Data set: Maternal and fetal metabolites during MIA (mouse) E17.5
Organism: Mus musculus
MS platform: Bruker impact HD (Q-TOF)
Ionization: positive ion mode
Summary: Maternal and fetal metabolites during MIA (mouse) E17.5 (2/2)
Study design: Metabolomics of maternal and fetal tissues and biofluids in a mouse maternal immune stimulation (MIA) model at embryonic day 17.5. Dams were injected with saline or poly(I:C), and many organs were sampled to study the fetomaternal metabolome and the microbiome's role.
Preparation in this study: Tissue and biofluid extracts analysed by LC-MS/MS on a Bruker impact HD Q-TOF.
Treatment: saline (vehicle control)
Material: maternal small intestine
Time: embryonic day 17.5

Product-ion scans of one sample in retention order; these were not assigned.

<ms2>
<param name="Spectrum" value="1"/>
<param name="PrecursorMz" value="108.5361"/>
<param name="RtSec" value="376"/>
<mz_array>86.006 87.005 93.023 96.011</mz_array>
<intensity_array>0.32 1.00 0.49 0.44</intensity_array>
</ms2>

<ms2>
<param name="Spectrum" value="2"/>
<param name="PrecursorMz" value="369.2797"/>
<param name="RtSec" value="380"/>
<mz_array>137.134 173.094 186.965 198.142 198.967 210.143 213.167 220.181 244.914 261.205 312.137 313.251 367.254 369.282</mz_array>
<intensity_array>0.08 0.10 0.08 0.12 0.11 0.09 0.08 0.09 0.12 0.11 0.09 0.09 0.15 1.00</intensity_array>
</ms2>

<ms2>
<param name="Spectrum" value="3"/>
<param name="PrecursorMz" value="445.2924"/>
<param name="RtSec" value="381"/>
<mz_array>104.108 131.052 161.044 203.133 277.034 287.076 297.214 300.152 363.186 390.731 393.659 427.341 435.743 445.290</mz_array>
<intensity_array>0.11 0.11 0.10 0.10 0.11 0.11 0.13 0.11 0.15 0.15 0.15 0.16 0.12 1.00</intensity_array>
</ms2>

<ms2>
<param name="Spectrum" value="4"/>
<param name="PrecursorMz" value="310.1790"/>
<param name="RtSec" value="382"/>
<mz_array>93.071 99.118 149.136 177.972 186.048 186.981 191.084 223.033 229.993 238.087 263.140 274.953 287.978 293.205</mz_array>
<intensity_array>0.84 0.63 0.61 0.58 0.84 0.68 1.00 0.68 0.79 0.61 0.87 0.50 0.53 0.89</intensity_array>
</ms2>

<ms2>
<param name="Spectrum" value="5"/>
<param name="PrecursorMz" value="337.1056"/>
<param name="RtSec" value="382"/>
<mz_array>95.084 131.002 131.020 196.918 246.046 254.999 260.993 303.245 304.028 313.209 319.233 331.221 335.208 337.107</mz_array>
<intensity_array>0.08 0.08 0.08 0.08 0.08 0.09 0.07 0.11 0.13 0.15 0.12 0.07 0.14 1.00</intensity_array>
</ms2>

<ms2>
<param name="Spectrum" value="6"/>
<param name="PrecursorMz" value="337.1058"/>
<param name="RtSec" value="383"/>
<mz_array>112.075 177.043 224.947 253.164 255.005 281.155 282.272 293.212 295.159 296.984 319.290 320.116 335.216 337.110</mz_array>
<intensity_array>0.11 0.14 0.11 0.08 0.10 0.07 0.11 0.09 0.07 0.15 0.08 0.10 0.24 1.00</intensity_array>
</ms2>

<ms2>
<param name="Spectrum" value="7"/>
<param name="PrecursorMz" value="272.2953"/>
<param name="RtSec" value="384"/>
<mz_array>80.945 83.086 97.103 111.117 139.113 151.113 177.156 208.985 227.097 235.206 253.212 254.224 255.199 272.296</mz_array>
<intensity_array>0.06 0.06 0.09 0.10 0.11 0.08 0.06 0.08 0.10 0.11 0.14 0.07 0.07 1.00</intensity_array>
</ms2>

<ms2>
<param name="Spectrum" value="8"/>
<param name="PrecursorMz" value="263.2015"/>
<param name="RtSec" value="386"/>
<mz_array>91.052 93.067 99.084 112.990 119.088 149.135 159.007 175.103 179.107 186.998 203.185 204.184 208.137 263.198</mz_array>
<intensity_array>0.09 0.21 0.12 0.09 0.19 0.09 0.10 0.14 0.17 0.10 0.16 0.09 0.09 1.00</intensity_array>
</ms2>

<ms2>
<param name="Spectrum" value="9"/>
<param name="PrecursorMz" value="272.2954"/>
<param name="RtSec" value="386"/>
<mz_array>137.129 167.020 183.211 201.009 213.146 233.149 239.001 239.941 240.155 242.907 249.965 252.994 263.033 272.293</mz_array>
<intensity_array>0.09 0.11 0.08 0.08 0.12 0.07 0.10 0.09 0.05 0.04 0.07 0.09 0.12 1.00</intensity_array>
</ms2>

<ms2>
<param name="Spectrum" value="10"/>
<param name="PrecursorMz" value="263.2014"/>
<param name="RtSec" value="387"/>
<mz_array>79.051 81.073 107.084 108.093 119.085 133.105 161.099 161.119 182.877 184.891 193.002 203.178 240.972 263.199</mz_array>
<intensity_array>0.10 0.20 0.09 0.09 0.37 0.19 0.09 0.15 0.14 0.09 0.09 0.21 0.14 1.00</intensity_array>
</ms2>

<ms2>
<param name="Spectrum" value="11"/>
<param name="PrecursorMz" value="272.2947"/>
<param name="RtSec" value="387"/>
<mz_array>118.921 126.016 135.074 163.970 169.097 179.017 192.985 206.065 212.016 214.997 230.977 239.171 272.296</mz_array>
<intensity_array>0.06 0.09 0.06 0.07 0.06 0.07 0.07 0.12 0.08 0.05 0.09 0.09 1.00</intensity_array>
</ms2>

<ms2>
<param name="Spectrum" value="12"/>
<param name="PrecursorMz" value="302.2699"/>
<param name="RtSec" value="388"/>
<mz_array>88.078 97.100 106.085 109.100 198.175 231.021 241.219 246.993 256.005 280.730 284.262 295.872 300.089 302.271</mz_array>
<intensity_array>0.15 0.08 0.25 0.06 0.07 0.06 0.18 0.06 0.08 0.09 0.15 0.07 0.08 1.00</intensity_array>
</ms2>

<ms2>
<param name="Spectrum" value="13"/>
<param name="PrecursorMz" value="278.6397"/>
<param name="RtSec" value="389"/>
<mz_array>81.073 86.099 93.072 104.107 112.990 172.953 184.079 186.925 198.968 216.987 241.099 260.142 266.946 270.134</mz_array>
<intensity_array>0.44 0.37 0.33 0.59 0.60 0.31 1.00 0.31 0.55 0.60 0.45 0.42 0.29 0.45</intensity_array>
</ms2>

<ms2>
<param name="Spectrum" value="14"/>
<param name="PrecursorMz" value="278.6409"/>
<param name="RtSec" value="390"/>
<mz_array>104.109 109.099 130.991 149.014 158.043 172.951 184.070 198.967 216.982 224.076 228.971 238.977 248.962 263.034</mz_array>
<intensity_array>0.39 0.33 0.43 0.44 0.40 0.60 1.00 0.38 0.48 0.33 0.82 0.39 0.40 0.57</intensity_array>
</ms2>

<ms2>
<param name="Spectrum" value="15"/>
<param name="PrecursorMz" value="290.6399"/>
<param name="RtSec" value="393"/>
<mz_array>135.116 136.930 144.985 146.029 154.940 180.955 184.070 195.028 198.967 216.978 228.976 239.035 248.105 282.147</mz_array>
<intensity_array>0.31 0.72 0.32 0.30 0.30 0.61 0.56 0.32 0.38 1.00 0.62 0.34 0.40 0.32</intensity_array>
</ms2>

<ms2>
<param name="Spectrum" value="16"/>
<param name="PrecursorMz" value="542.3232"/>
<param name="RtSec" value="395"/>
<mz_array>104.105 184.073 401.174 481.226 496.792 498.499 507.512 510.023 518.983 524.788 526.507 540.250 540.312 542.328</mz_array>
<intensity_array>0.12 0.57 0.06 0.15 0.08 0.28 0.16 0.13 0.09 0.08 0.07 0.08 0.09 1.00</intensity_array>
</ms2>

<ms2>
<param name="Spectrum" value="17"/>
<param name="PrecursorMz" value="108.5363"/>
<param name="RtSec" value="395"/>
<mz_array>85.939 86.007 87.005 96.009 98.017</mz_array>
<intensity_array>0.47 0.62 0.68 1.00 0.43</intensity_array>
</ms2>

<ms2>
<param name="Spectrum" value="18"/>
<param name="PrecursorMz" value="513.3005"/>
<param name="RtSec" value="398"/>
<mz_array>86.094 104.109 140.068 146.992 184.075 279.129 311.256 352.046 360.261 367.684 431.903 457.233 476.320 513.297</mz_array>
<intensity_array>0.12 0.62 0.92 0.13 0.11 0.09 0.18 0.09 0.09 0.12 0.09 1.00 0.09 0.82</intensity_array>
</ms2>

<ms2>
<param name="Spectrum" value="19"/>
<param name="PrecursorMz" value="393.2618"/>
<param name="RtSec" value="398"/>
<mz_array>125.126 145.099 167.035 167.086 202.956 229.000 247.185 276.153 323.166 331.122 370.024 391.157 391.241 393.261</mz_array>
<intensity_array>0.02 0.03 0.04 0.02 0.03 0.04 0.03 0.04 0.03 0.03 0.03 0.03 0.14 1.00</intensity_array>
</ms2>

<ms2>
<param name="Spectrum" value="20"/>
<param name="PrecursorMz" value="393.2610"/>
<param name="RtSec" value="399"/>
<mz_array>97.067 135.120 163.024 180.053 184.886 210.965 228.983 309.965 313.273 327.276 331.094 355.018 391.233 393.260</mz_array>
<intensity_array>0.06 0.07 0.06 0.07 0.05 0.07 0.07 0.07 0.06 0.06 0.06 0.06 0.06 1.00</intensity_array>
</ms2>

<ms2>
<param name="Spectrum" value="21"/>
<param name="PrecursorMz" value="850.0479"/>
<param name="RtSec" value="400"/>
<mz_array>104.106 159.095 297.935 387.191 543.980 695.988 703.558 761.712 773.719 808.001 808.966 809.006 810.006 850.051</mz_array>
<intensity_array>0.11 0.06 0.04 0.05 0.05 0.05 0.05 0.05 0.05 1.00 0.06 0.12 0.07 0.23</intensity_array>
</ms2>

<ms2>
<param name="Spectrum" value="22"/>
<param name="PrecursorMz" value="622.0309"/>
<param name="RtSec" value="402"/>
<mz_array>245.940 283.025 352.949 361.280 415.975 435.994 455.984 461.732 475.994 533.034 540.015 619.282 620.284 622.029</mz_array>
<intensity_array>0.04 0.04 0.04 0.10 0.04 0.04 0.04 0.04 0.06 0.04 0.11 0.22 0.09 1.00</intensity_array>
</ms2>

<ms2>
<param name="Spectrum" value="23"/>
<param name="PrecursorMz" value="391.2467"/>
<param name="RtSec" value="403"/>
<mz_array>81.031 156.077 178.955 183.124 195.924 235.168 250.937 318.247 324.086 329.120 382.684 386.208 389.344 391.242</mz_array>
<intensity_array>0.05 0.06 0.05 0.05 0.04 0.05 0.04 0.05 0.05 0.06 0.05 0.04 0.11 1.00</intensity_array>
</ms2>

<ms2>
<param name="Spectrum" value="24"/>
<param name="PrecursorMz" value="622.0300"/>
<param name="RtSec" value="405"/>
<mz_array>176.994 265.013 283.021 290.937 357.066 361.272 439.231 475.994 477.983 540.020 619.212 619.287 620.288 622.030</mz_array>
<intensity_array>0.05 0.05 0.05 0.05 0.04 0.13 0.07 0.04 0.06 0.04 0.04 0.55 0.21 1.00</intensity_array>
</ms2>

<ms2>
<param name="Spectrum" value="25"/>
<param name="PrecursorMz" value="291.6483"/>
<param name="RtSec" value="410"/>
<mz_array>86.095 88.038 123.983 124.998 133.102 136.932 152.045 154.944 184.073 192.962 198.965 240.100 251.130 253.168</mz_array>
<intensity_array>0.30 0.55 0.21 0.29 0.40 0.28 0.18 0.43 0.20 0.27 0.22 1.00 0.22 0.22</intensity_array>
</ms2>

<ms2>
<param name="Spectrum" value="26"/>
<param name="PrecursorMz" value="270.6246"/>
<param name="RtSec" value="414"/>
<mz_array>84.083 118.921 136.931 138.936 154.942 172.951 187.028 190.962 210.966 219.119 233.170 237.132 246.140 246.986</mz_array>
<intensity_array>0.28 0.32 1.00 0.27 0.95 0.61 0.28 0.54 0.54 0.42 0.29 0.47 0.81 0.40</intensity_array>
</ms2>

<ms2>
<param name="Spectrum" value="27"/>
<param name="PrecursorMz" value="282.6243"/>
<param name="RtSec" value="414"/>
<mz_array>105.069 118.921 133.069 154.942 159.043 174.986 184.076 187.076 190.961 208.976 228.974 237.076 240.096 281.089</mz_array>
<intensity_array>0.37 1.00 0.49 0.44 0.34 0.34 0.34 0.63 0.58 0.41 0.71 0.37 0.48 0.36</intensity_array>
</ms2>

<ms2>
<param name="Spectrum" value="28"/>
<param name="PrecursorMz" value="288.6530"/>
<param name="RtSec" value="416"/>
<mz_array>95.085 124.997 171.030 184.074 214.939 224.109 226.084 240.099 241.102 252.961 254.094 256.001 263.241 287.136</mz_array>
<intensity_array>0.28 0.16 0.16 1.00 0.22 0.19 0.16 0.51 0.18 0.21 0.18 0.45 0.18 0.45</intensity_array>
</ms2>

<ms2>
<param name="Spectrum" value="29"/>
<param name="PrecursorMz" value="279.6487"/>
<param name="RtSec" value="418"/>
<mz_array>104.106 118.922 131.002 136.930 149.012 154.943 180.957 184.072 210.971 216.978 228.974 240.102 250.106 271.145</mz_array>
<intensity_array>0.62 0.41 0.47 0.52 0.42 0.61 0.66 1.00 0.44 0.49 0.32 0.51 0.31 0.61</intensity_array>
</ms2>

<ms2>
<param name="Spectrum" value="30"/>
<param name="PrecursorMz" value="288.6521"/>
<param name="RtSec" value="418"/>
<mz_array>104.109 112.990 135.127 136.931 154.941 180.961 184.074 192.962 198.975 216.979 228.977 240.098 244.022 273.004</mz_array>
<intensity_array>1.00 0.24 0.24 0.35 0.28 0.46 1.00 0.43 0.28 0.27 0.30 0.80 0.23 0.29</intensity_array>
</ms2>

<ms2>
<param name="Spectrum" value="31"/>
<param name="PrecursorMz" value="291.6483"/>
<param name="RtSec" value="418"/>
<mz_array>93.071 104.107 118.922 131.003 136.932 154.940 167.044 184.074 185.076 216.978 228.983 240.100 273.012 283.142</mz_array>
<intensity_array>0.24 0.54 0.18 0.23 0.23 0.22 0.19 1.00 0.15 0.18 0.31 0.14 0.22 0.14</intensity_array>
</ms2>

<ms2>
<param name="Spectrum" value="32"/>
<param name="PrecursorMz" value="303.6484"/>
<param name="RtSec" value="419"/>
<mz_array>81.067 107.072 112.991 118.916 125.000 168.009 172.953 184.076 216.977 228.064 228.980 240.102 265.103 295.149</mz_array>
<intensity_array>0.58 0.54 0.63 0.97 0.66 0.63 0.69 1.00 0.71 0.58 0.81 0.56 0.63 0.64</intensity_array>
</ms2>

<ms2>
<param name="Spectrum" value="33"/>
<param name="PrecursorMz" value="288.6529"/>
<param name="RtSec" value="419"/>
<mz_array>81.071 104.110 125.001 146.019 172.956 180.958 184.074 190.969 210.967 228.983 256.002 256.132 259.170 265.136</mz_array>
<intensity_array>0.34 0.41 0.37 0.24 0.47 0.26 1.00 0.27 0.70 0.50 0.30 0.44 0.32 0.27</intensity_array>
</ms2>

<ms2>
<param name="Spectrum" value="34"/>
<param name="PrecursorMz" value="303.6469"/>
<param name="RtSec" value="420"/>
<mz_array>105.034 113.056 117.069 130.998 132.089 145.100 147.116 154.936 173.032 184.069 198.961 206.992 244.948 255.002</mz_array>
<intensity_array>0.55 0.49 0.47 0.47 0.78 0.67 0.49 0.55 0.49 1.00 0.63 0.55 0.53 0.69</intensity_array>
</ms2>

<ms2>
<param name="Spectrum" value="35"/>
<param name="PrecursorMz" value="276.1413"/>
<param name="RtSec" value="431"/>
<mz_array>95.081 99.118 118.919 123.117 135.125 137.141 172.953 173.137 204.999 210.972 213.962 217.035 228.982 235.128</mz_array>
<intensity_array>0.78 0.47 0.65 1.00 0.89 0.60 0.51 0.71 0.45 0.56 0.51 0.69 0.56 0.67</intensity_array>
</ms2>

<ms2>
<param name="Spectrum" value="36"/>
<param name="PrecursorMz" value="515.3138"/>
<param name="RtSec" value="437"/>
<mz_array>104.107 146.985 172.948 176.994 184.075 192.962 198.967 240.098 242.284 313.272 459.249 460.255 478.325 515.313</mz_array>
<intensity_array>0.67 0.08 0.04 0.04 0.09 0.04 0.04 0.03 0.04 0.20 1.00 0.12 0.08 0.81</intensity_array>
</ms2>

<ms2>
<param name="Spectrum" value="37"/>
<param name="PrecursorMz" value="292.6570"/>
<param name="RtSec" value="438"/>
<mz_array>86.091 93.071 149.013 154.943 167.027 180.957 184.073 198.970 213.108 216.985 220.968 238.166 255.090 273.000</mz_array>
<intensity_array>0.18 0.35 0.19 0.20 0.35 0.30 1.00 0.24 0.19 0.18 0.19 0.18 0.19 0.22</intensity_array>
</ms2>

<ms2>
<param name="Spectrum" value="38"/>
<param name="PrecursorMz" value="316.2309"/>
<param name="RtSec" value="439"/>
<mz_array>109.099 134.027 149.049 212.239 226.043 270.227 280.958 282.076 288.279 294.144 299.209 314.308 314.677 316.232</mz_array>
<intensity_array>0.05 0.04 0.08 0.09 0.04 0.04 0.04 0.04 0.04 0.06 0.07 0.05 0.05 1.00</intensity_array>
</ms2>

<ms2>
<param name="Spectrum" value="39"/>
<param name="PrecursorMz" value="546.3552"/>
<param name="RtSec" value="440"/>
<mz_array>86.095 104.106 125.002 146.982 184.073 185.077 339.289 340.301 459.249 485.264 486.264 528.353 544.337 546.359</mz_array>
<intensity_array>0.04 0.23 0.05 0.21 0.79 0.04 0.18 0.06 0.09 0.19 0.06 0.05 0.50 1.00</intensity_array>
</ms2>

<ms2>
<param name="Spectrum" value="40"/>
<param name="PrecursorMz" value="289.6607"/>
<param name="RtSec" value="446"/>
<mz_array>83.083 86.092 93.060 104.107 125.000 184.071 196.930 226.946 240.094 256.004 271.230 281.158 285.254 287.739</mz_array>
<intensity_array>0.65 0.56 0.36 0.41 1.00 0.76 0.65 0.41 0.45 0.49 0.82 0.61 0.44 0.44</intensity_array>
</ms2>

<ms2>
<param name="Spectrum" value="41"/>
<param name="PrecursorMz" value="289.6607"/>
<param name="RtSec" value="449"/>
<mz_array>83.087 95.086 97.100 125.002 132.997 167.043 184.071 196.932 232.951 240.098 256.006 260.000 270.974 274.010</mz_array>
<intensity_array>0.26 0.35 0.23 0.23 0.15 0.42 0.67 0.15 0.18 1.00 0.30 0.19 0.20 0.26</intensity_array>
</ms2>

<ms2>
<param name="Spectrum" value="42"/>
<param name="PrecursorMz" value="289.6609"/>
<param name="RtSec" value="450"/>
<mz_array>81.068 95.085 104.106 109.102 125.002 181.023 184.034 184.072 214.944 240.104 240.950 256.010 280.880 288.141</mz_array>
<intensity_array>0.33 0.35 0.33 0.28 0.40 0.47 0.31 1.00 0.41 0.94 0.28 0.44 0.31 0.53</intensity_array>
</ms2>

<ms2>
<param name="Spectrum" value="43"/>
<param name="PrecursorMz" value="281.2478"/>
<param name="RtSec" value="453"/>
<mz_array>83.087 107.084 149.127 179.148 222.230 228.974 242.288 245.227 260.129 262.125 263.226 264.234 271.120 279.233</mz_array>
<intensity_array>1.00 0.40 0.39 0.57 0.45 0.60 0.40 0.74 0.68 0.48 0.94 0.53 0.60 0.55</intensity_array>
</ms2>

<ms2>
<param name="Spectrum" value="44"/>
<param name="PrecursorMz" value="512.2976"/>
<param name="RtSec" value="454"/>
<mz_array>88.039 104.104 106.051 155.012 173.018 184.072 260.051 270.285 327.291 328.296 407.255 494.293 510.362 512.301</mz_array>
<intensity_array>0.10 0.14 0.24 0.13 0.11 0.51 0.11 0.17 1.00 0.17 0.24 0.19 0.95 0.43</intensity_array>
</ms2>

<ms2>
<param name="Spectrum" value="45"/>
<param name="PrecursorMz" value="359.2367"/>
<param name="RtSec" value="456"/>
<mz_array>103.037 154.966 198.187 198.215 199.219 213.169 256.209 257.203 271.095 303.093 306.364 320.118 342.208 359.238</mz_array>
<intensity_array>0.08 0.08 0.10 0.06 0.07 0.08 0.42 0.10 0.06 0.07 0.07 0.06 0.17 1.00</intensity_array>
</ms2>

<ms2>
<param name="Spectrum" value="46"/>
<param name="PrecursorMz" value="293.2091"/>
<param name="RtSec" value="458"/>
<mz_array>135.118 136.934 190.963 194.950 210.968 239.100 255.872 256.051 257.039 257.081 263.138 280.111 291.231 293.206</mz_array>
<intensity_array>0.19 0.10 0.13 0.10 0.11 0.14 0.12 0.10 0.21 0.11 0.12 0.12 0.17 1.00</intensity_array>
</ms2>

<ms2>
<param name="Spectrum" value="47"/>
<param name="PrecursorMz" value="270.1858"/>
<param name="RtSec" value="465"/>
<mz_array>144.078 169.092 184.111 185.120 198.129 200.144 201.149 212.144 214.163 215.139 242.191 243.194 244.263 270.186</mz_array>
<intensity_array>0.05 0.05 0.25 0.05 0.07 0.10 0.05 0.05 0.19 0.04 0.57 0.25 0.15 1.00</intensity_array>
</ms2>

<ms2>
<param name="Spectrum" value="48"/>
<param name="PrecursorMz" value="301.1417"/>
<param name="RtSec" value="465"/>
<mz_array>104.108 121.105 136.931 179.004 184.071 240.075 254.254 271.081 275.156 275.960 282.241 292.284 299.158 301.143</mz_array>
<intensity_array>0.11 0.09 0.11 0.10 0.08 0.07 0.10 0.08 0.12 0.08 0.17 0.08 0.13 1.00</intensity_array>
</ms2>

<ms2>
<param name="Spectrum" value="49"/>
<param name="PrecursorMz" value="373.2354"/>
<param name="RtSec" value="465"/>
<mz_array>135.002 135.087 138.033 172.173 215.017 220.938 254.262 293.885 298.962 302.671 331.196 371.234 371.293 373.236</mz_array>
<intensity_array>0.13 0.14 0.10 0.09 0.10 0.10 0.10 0.11 0.10 0.10 0.19 0.10 0.42 1.00</intensity_array>
</ms2>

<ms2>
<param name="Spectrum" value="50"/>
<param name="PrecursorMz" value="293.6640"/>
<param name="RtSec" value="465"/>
<mz_array>107.074 136.931 146.924 154.945 167.043 172.951 184.074 204.992 215.055 254.274 255.105 271.204 277.225 285.160</mz_array>
<intensity_array>0.29 0.31 0.31 0.29 0.69 0.30 1.00 0.29 0.40 0.35 0.41 0.41 0.33 0.34</intensity_array>
</ms2>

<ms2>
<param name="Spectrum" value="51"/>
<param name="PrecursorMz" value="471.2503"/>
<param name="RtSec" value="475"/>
<mz_array>155.010 300.312 303.135 307.679 337.269 341.207 374.050 413.329 419.819 428.208 429.193 468.317 469.295 471.250</mz_array>
<intensity_array>0.12 0.06 0.06 0.06 0.08 0.07 0.07 0.06 0.06 0.06 0.07 0.06 0.08 1.00</intensity_array>
</ms2>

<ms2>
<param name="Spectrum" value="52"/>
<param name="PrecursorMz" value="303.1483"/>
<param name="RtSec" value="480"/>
<mz_array>88.040 118.921 136.932 154.941 172.954 190.965 192.959 210.969 228.978 240.100 246.992 270.148 292.142 301.145</mz_array>
<intensity_array>1.00 0.38 0.91 0.74 0.96 0.83 0.33 0.39 0.87 0.33 0.63 0.24 0.95 0.41</intensity_array>
</ms2>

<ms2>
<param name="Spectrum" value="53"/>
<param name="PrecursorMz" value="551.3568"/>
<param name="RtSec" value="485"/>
<mz_array>120.967 186.087 208.000 341.305 342.308 381.299 443.262 461.264 462.268 465.249 548.296 549.202 549.302 551.355</mz_array>
<intensity_array>0.01 0.02 0.01 0.04 0.02 0.01 0.01 0.07 0.03 0.02 0.18 0.01 0.07 1.00</intensity_array>
</ms2>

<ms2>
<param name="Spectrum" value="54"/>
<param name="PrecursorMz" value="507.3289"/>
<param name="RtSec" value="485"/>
<mz_array>88.042 142.060 271.987 341.309 367.322 368.327 381.191 421.219 443.260 461.263 462.262 504.310 505.310 507.328</mz_array>
<intensity_array>0.01 0.02 0.01 0.05 0.06 0.01 0.01 0.02 0.02 0.07 0.02 0.10 0.06 1.00</intensity_array>
</ms2>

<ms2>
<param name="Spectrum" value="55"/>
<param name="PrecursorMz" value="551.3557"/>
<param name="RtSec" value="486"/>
<mz_array>120.965 184.074 199.095 207.994 341.305 372.242 443.251 461.266 462.273 465.246 548.302 549.268 549.304 551.355</mz_array>
<intensity_array>0.01 0.01 0.01 0.01 0.07 0.01 0.02 0.10 0.04 0.02 0.13 0.01 0.02 1.00</intensity_array>
</ms2>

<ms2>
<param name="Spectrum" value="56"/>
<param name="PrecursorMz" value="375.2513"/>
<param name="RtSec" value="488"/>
<mz_array>112.036 117.959 184.070 191.993 194.099 211.150 246.981 254.207 323.944 327.691 353.695 354.091 373.247 375.251</mz_array>
<intensity_array>0.03 0.04 0.04 0.06 0.04 0.04 0.05 0.04 0.04 0.06 0.04 0.05 0.06 1.00</intensity_array>
</ms2>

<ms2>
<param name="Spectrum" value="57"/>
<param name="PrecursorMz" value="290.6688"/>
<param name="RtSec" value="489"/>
<mz_array>85.099 88.040 104.105 123.116 152.044 154.935 184.074 214.942 216.989 220.930 240.101 260.120 280.998 282.151</mz_array>
<intensity_array>0.30 0.30 0.42 0.25 0.45 0.29 1.00 0.27 0.33 0.25 0.47 0.31 0.33 0.26</intensity_array>
</ms2>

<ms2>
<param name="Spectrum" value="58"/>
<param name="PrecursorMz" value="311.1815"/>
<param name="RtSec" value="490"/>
<mz_array>109.101 214.944 240.101 251.991 256.008 257.999 291.173 296.078 299.674 300.174 307.665 308.169 308.667 309.159</mz_array>
<intensity_array>0.33 0.61 0.53 0.32 1.00 0.33 0.53 0.32 0.59 0.37 0.50 0.46 0.54 0.32</intensity_array>
</ms2>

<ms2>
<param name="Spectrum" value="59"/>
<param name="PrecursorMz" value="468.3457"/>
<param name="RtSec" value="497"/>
<mz_array>75.045 98.980 142.025 173.023 294.318 295.321 312.326 392.295 419.057 425.300 450.336 451.338 466.325 468.344</mz_array>
<intensity_array>0.09 0.04 0.05 0.08 0.19 0.05 0.09 0.05 0.04 0.32 0.26 0.05 0.53 1.00</intensity_array>
</ms2>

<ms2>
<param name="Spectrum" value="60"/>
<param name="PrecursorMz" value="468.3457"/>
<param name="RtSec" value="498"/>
<mz_array>142.028 294.317 295.317 312.324 392.298 407.285 423.289 425.305 426.308 448.315 450.340 451.334 466.330 468.344</mz_array>
<intensity_array>0.03 0.31 0.08 0.09 0.03 0.04 0.05 0.14 0.04 0.03 0.07 0.03 1.00 0.56</intensity_array>
</ms2>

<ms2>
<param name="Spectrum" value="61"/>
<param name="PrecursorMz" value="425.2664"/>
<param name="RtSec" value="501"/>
<mz_array>112.999 161.130 169.026 187.038 204.974 239.234 313.274 314.284 317.174 324.330 407.253 408.255 409.282 423.369</mz_array>
<intensity_array>0.19 0.05 0.76 0.07 0.05 0.05 1.00 0.18 0.05 0.04 0.34 0.04 0.04 0.10</intensity_array>
</ms2>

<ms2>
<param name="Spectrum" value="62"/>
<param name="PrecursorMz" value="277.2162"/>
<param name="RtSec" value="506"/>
<mz_array>83.052 95.056 109.104 121.100 135.121 147.119 149.108 149.139 163.143 195.143 231.101 241.199 268.115 277.219</mz_array>
<intensity_array>0.08 0.09 0.08 0.13 0.07 0.11 0.12 0.09 0.09 0.15 0.08 0.13 0.08 1.00</intensity_array>
</ms2>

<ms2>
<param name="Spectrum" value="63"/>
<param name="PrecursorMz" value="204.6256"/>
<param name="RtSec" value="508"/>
<mz_array>82.980 111.078 119.000 121.100 123.119 131.002 135.117 137.134 149.012 167.024 168.029 193.118 202.087 202.120</mz_array>
<intensity_array>0.05 0.04 0.04 0.10 0.04 0.11 0.10 0.12 0.61 0.42 0.04 1.00 0.06 0.15</intensity_array>
</ms2>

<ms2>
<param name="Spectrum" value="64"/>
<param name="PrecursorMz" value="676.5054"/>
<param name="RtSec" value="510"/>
<mz_array>223.049 230.136 311.189 329.201 348.243 348.745 349.247 351.251 352.254 512.374 512.875 513.378</mz_array>
<intensity_array>0.02 0.03 0.05 0.04 0.30 0.13 0.03 1.00 0.13 0.27 0.15 0.05</intensity_array>
</ms2>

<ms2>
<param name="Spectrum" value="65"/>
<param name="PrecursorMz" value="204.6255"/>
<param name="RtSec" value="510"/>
<mz_array>100.987 111.118 121.103 131.003 134.997 149.013 167.022 181.162 184.108 185.035 193.117 194.119 202.122 203.122</mz_array>
<intensity_array>0.04 0.03 0.05 0.08 0.05 0.48 0.34 0.03 0.05 0.08 1.00 0.11 0.12 0.03</intensity_array>
</ms2>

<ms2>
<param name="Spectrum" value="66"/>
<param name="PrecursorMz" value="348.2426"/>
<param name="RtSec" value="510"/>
<mz_array>112.029 131.002 193.117 219.216 223.050 230.135 237.221 238.223 311.191 311.262 312.191 329.201 329.272 348.243</mz_array>
<intensity_array>0.07 0.05 0.04 0.04 0.03 0.07 0.07 0.03 0.20 0.05 0.04 0.18 0.06 1.00</intensity_array>
</ms2>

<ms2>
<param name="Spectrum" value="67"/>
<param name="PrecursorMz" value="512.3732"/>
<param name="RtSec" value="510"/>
<mz_array>107.085 149.015 223.048 230.135 293.189 311.190 329.201 330.200 348.243 348.748 349.245 350.239 367.214 512.380</mz_array>
<intensity_array>0.03 0.04 0.03 0.10 0.04 0.11 0.10 0.03 1.00 0.35 0.07 0.04 0.04 0.15</intensity_array>
</ms2>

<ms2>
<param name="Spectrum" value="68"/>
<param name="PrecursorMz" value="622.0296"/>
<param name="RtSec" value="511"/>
<mz_array>309.175 311.189 321.241 322.239 329.199 349.964 415.968 442.677 477.995 539.999 619.334 619.426 620.425 622.028</mz_array>
<intensity_array>0.13 0.09 0.20 0.04 0.06 0.05 0.06 0.05 0.05 0.06 0.05 0.14 0.07 1.00</intensity_array>
</ms2>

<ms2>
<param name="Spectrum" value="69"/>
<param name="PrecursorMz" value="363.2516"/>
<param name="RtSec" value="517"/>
<mz_array>119.086 121.106 135.122 149.027 205.099 216.833 230.042 253.912 322.281 323.016 343.234 361.174 361.235 363.252</mz_array>
<intensity_array>0.11 0.11 0.09 0.10 0.11 0.08 0.10 0.09 0.09 0.11 0.08 0.12 0.09 1.00</intensity_array>
</ms2>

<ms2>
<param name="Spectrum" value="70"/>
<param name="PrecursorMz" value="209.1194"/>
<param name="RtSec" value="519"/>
<mz_array>79.053 84.960 105.070 132.034 139.994 141.062 143.998 146.078 146.102 149.011 167.022 181.076 185.035 209.121</mz_array>
<intensity_array>0.08 0.22 0.08 0.08 0.13 0.09 0.24 0.12 0.07 0.16 0.15 0.10 0.14 1.00</intensity_array>
</ms2>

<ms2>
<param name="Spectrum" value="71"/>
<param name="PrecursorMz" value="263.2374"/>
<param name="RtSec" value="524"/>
<mz_array>105.072 118.921 133.103 151.149 162.096 163.150 165.167 175.151 179.178 208.180 223.104 242.148 245.223 263.235</mz_array>
<intensity_array>0.14 0.09 0.18 0.11 0.10 0.15 0.09 0.10 0.12 0.09 0.13 0.09 0.17 1.00</intensity_array>
</ms2>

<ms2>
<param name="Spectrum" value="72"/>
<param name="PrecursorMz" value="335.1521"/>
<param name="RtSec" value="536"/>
<mz_array>140.985 167.000 176.993 178.997 185.013 189.007 191.000 197.048 225.039 243.054 279.091 317.183 333.153 335.153</mz_array>
<intensity_array>0.21 0.29 0.14 0.15 0.19 0.44 0.12 0.18 0.12 0.16 0.17 0.18 0.49 1.00</intensity_array>
</ms2>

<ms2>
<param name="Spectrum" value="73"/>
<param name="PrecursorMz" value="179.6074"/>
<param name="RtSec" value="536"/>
<mz_array>83.081 121.100 130.043 145.089 151.068 159.097 159.122 159.176 163.152 165.085 168.100 169.105 171.084 177.105</mz_array>
<intensity_array>0.09 0.07 0.06 0.07 0.06 0.12 0.09 0.08 0.06 0.11 1.00 0.10 0.09 0.73</intensity_array>
</ms2>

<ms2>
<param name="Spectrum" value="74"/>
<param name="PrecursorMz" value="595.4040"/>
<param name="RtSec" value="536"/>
<mz_array>317.180 318.185 335.190 336.194 337.194 353.205 595.405</mz_array>
<intensity_array>0.62 0.09 1.00 0.21 0.03 0.02 0.03</intensity_array>
</ms2>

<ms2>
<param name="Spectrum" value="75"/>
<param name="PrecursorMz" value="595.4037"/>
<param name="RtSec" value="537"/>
<mz_array>213.030 258.976 295.093 317.180 318.182 335.189 336.194 337.169 353.200 359.199 371.268 468.760 530.355 595.403</mz_array>
<intensity_array>0.03 0.02 0.03 0.69 0.07 1.00 0.18 0.03 0.06 0.03 0.04 0.02 0.04 0.05</intensity_array>
</ms2>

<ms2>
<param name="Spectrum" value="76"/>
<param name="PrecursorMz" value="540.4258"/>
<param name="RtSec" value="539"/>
<mz_array>149.167 169.085 197.080 270.279 271.284 367.320 371.271 393.240 399.268 399.777 433.943 533.748 536.520 540.427</mz_array>
<intensity_array>0.05 0.08 0.05 0.31 0.09 0.04 0.09 0.04 0.07 0.06 0.04 0.05 0.04 1.00</intensity_array>
</ms2>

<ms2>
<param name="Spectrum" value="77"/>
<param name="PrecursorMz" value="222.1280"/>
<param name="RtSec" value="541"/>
<mz_array>93.068 109.106 125.998 135.115 149.011 164.074 167.022 170.973 174.991 184.999 189.111 195.949 213.129 222.130</mz_array>
<intensity_array>0.10 0.13 0.09 0.11 0.38 0.13 0.23 0.12 0.10 0.09 0.15 0.10 0.15 1.00</intensity_array>
</ms2>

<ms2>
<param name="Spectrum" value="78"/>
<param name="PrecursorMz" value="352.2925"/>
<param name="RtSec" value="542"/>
<mz_array>77.005 82.073 95.086 125.000 184.075 262.940 264.269 265.273 312.143 326.985 331.303 340.837 343.291 343.790</mz_array>
<intensity_array>0.07 0.05 0.12 0.17 1.00 0.06 0.51 0.07 0.06 0.05 0.12 0.05 0.18 0.12</intensity_array>
</ms2>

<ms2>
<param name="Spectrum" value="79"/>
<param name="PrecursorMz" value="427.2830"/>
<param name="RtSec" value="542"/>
<mz_array>85.031 183.002 330.210 343.218 357.181 366.880 376.001 380.209 381.240 383.676 393.239 400.216 425.224 427.285</mz_array>
<intensity_array>0.10 0.08 0.11 0.21 0.08 0.08 0.09 0.11 0.13 0.09 0.10 0.09 0.11 1.00</intensity_array>
</ms2>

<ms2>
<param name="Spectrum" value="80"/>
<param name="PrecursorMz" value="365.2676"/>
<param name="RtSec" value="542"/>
<mz_array>127.143 201.043 205.866 217.080 228.065 237.952 275.143 317.188 321.167 323.148 337.222 353.122 360.917 365.268</mz_array>
<intensity_array>0.12 0.12 0.11 0.09 0.12 0.10 0.10 0.12 0.11 0.13 0.10 0.10 0.09 1.00</intensity_array>
</ms2>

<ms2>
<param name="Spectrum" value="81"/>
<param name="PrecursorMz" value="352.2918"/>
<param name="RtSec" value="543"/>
<mz_array>86.102 101.041 124.999 184.074 185.081 186.083 263.044 263.234 264.266 265.273 331.304 335.187 343.285 343.787</mz_array>
<intensity_array>0.13 0.07 0.12 1.00 0.11 0.07 0.06 0.07 0.68 0.08 0.10 0.06 0.30 0.19</intensity_array>
</ms2>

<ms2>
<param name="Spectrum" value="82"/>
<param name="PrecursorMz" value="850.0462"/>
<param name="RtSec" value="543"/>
<mz_array>184.070 245.938 299.158 319.956 391.941 563.975 655.974 675.982 695.992 807.812 807.911 808.000 808.993 850.050</mz_array>
<intensity_array>0.12 0.06 0.06 0.06 0.10 0.06 0.07 0.11 0.09 0.07 0.07 1.00 0.12 0.36</intensity_array>
</ms2>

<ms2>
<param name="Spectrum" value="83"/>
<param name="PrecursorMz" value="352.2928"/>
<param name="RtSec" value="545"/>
<mz_array>99.060 184.073 185.078 237.142 239.238 251.120 256.262 264.269 265.278 292.176 331.297 336.927 343.284 343.784</mz_array>
<intensity_array>0.07 1.00 0.09 0.08 0.09 0.09 0.10 0.75 0.11 0.07 0.08 0.07 0.18 0.19</intensity_array>
</ms2>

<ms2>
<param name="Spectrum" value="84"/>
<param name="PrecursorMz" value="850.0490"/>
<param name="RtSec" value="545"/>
<mz_array>175.990 184.073 240.067 250.002 319.931 359.947 385.270 533.430 675.974 676.997 769.971 808.001 809.001 850.056</mz_array>
<intensity_array>0.06 0.11 0.06 0.08 0.09 0.06 0.11 0.06 0.17 0.08 0.06 1.00 0.27 0.52</intensity_array>
</ms2>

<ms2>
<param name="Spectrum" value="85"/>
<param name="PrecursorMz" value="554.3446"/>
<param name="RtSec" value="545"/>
<mz_array>88.041 106.049 115.966 173.017 260.044 369.336 370.338 382.329 449.305 450.302 536.334 537.362 552.403 554.350</mz_array>
<intensity_array>0.26 0.29 0.07 0.11 0.09 1.00 0.46 0.13 0.16 0.10 0.24 0.09 0.12 0.62</intensity_array>
</ms2>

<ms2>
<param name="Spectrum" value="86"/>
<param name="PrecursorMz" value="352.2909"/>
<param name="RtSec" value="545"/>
<mz_array>86.094 123.122 165.133 184.072 185.070 186.072 239.257 256.270 263.235 264.267 265.265 321.767 331.305 343.291</mz_array>
<intensity_array>0.09 0.08 0.08 1.00 0.09 0.11 0.08 0.10 0.12 0.48 0.21 0.10 0.22 0.20</intensity_array>
</ms2>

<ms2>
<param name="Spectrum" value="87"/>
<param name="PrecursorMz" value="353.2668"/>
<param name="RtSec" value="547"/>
<mz_array>85.102 107.084 113.083 184.073 185.078 239.239 256.264 264.269 265.273 343.287 343.787 344.288 351.278 353.267</mz_array>
<intensity_array>0.06 0.05 0.03 1.00 0.04 0.07 0.12 0.60 0.32 0.21 0.17 0.06 0.08 0.63</intensity_array>
</ms2>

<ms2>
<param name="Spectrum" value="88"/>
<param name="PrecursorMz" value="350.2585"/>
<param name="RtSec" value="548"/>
<mz_array>112.029 121.024 167.025 184.074 212.134 223.047 231.139 264.270 313.207 314.273 331.220 332.299 343.288 350.258</mz_array>
<intensity_array>0.26 0.12 0.09 0.61 0.10 0.14 0.10 0.36 0.10 0.10 0.13 0.07 0.23 1.00</intensity_array>
</ms2>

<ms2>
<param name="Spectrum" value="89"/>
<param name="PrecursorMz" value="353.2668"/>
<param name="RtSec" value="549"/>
<mz_array>131.089 135.114 184.074 185.076 264.268 265.271 295.208 329.160 329.202 331.215 332.308 343.288 351.260 353.264</mz_array>
<intensity_array>0.05 0.05 0.82 0.09 0.35 0.07 0.05 0.05 0.08 0.07 0.04 0.35 0.11 1.00</intensity_array>
</ms2>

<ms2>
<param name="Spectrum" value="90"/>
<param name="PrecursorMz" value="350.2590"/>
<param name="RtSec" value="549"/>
<mz_array>184.073 185.073 223.050 225.098 231.142 256.272 264.270 265.277 312.155 313.272 329.161 331.213 343.286 350.261</mz_array>
<intensity_array>1.00 0.09 0.13 0.08 0.16 0.07 0.53 0.09 0.07 0.07 0.30 0.07 0.20 0.46</intensity_array>
</ms2>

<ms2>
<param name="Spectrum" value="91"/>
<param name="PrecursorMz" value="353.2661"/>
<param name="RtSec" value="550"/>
<mz_array>174.992 184.073 189.007 199.028 203.020 264.270 265.276 311.157 311.193 329.161 329.200 331.162 343.290 353.266</mz_array>
<intensity_array>0.28 1.00 0.29 0.13 0.17 0.82 0.18 0.13 0.14 0.60 0.18 0.20 0.33 0.65</intensity_array>
</ms2>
